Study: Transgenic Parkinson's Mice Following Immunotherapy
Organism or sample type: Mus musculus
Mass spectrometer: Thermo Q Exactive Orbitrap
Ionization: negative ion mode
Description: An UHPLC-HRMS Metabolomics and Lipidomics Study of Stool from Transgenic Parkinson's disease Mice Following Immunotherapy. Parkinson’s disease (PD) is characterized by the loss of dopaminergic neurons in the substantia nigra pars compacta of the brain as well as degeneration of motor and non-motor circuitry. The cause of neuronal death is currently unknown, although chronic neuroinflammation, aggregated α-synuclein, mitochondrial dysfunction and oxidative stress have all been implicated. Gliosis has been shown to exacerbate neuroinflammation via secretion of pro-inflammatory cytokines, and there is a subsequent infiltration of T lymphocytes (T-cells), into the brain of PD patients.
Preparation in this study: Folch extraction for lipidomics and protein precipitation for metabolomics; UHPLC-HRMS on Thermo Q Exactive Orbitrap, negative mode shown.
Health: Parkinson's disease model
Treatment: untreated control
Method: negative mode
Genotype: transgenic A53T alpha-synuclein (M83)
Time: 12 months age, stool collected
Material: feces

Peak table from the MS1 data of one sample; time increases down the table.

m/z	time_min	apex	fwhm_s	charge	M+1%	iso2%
656.776	3.06	1.3e4	8	-	-	-
212.903	3.06	3.1e4	5	-	-	-
932.778	3.06	1.9e4	75	-	-	-
1231.744	3.06	1.7e4	17	-	-	-
761.822	3.06	1.3e4	13	-	-	-
719.860	3.07	1.6e4	13	-	-	-
945.786	3.08	2.9e4	70	-	-	-
1060.800	3.08	2.6e4	82	-	-	-
660.825	3.08	1.6e4	11	-	-	-
1325.730	3.09	1.5e4	35	-	-	-
416.873	3.10	1.3e4	4	-	-	-
939.766	3.11	4.7e4	178	-	-	-
1056.796	3.11	1.5e4	17	-	-	-
1196.774	3.12	1.7e4	5	-	-	-
1346.719	3.12	1.6e4	6	-	-	-
210.884	3.12	1.5e4	15	-	-	-
212.877	3.12	1.5e4	2	-	-	-
333.839	3.12	1.4e4	7	-	-	-
1087.749	3.12	1.4e4	17	-	-	-
1209.747	3.12	1.3e4	4	-	-	-
248.921	3.13	4.0e4	8	-	-	-
249.001	3.13	3.7e4	14	-	-	-
385.015	3.13	3.0e4	12	-	-	-
212.882	3.13	2.7e4	4	-	-	-
212.944	3.13	2.4e4	5	-	-	-
384.875	3.13	1.6e4	4	-	-	-
1262.755	3.13	1.3e4	9	-	-	-
764.850	3.15	2.5e4	91	-	-	-
806.840	3.15	2.1e4	48	-	-	-
212.894	3.15	1.3e4	4	-	-	-
1252.728	3.15	1.3e4	16	-	-	-
852.743	3.16	1.4e4	22	-	-	-
248.994	3.17	2.8e4	3	-	-	-
248.930	3.17	2.0e4	6	-	-	-
212.938	3.17	1.9e4	3	-	-	-
664.820	3.17	1.3e4	8	-	-	-
248.982	3.17	1.9e4	17	-	-	-
1226.722	3.17	1.5e4	9	-	-	-
354.302	3.18	1.5e4	9	-	-	-
248.936	3.19	1.4e4	4	-	-	-
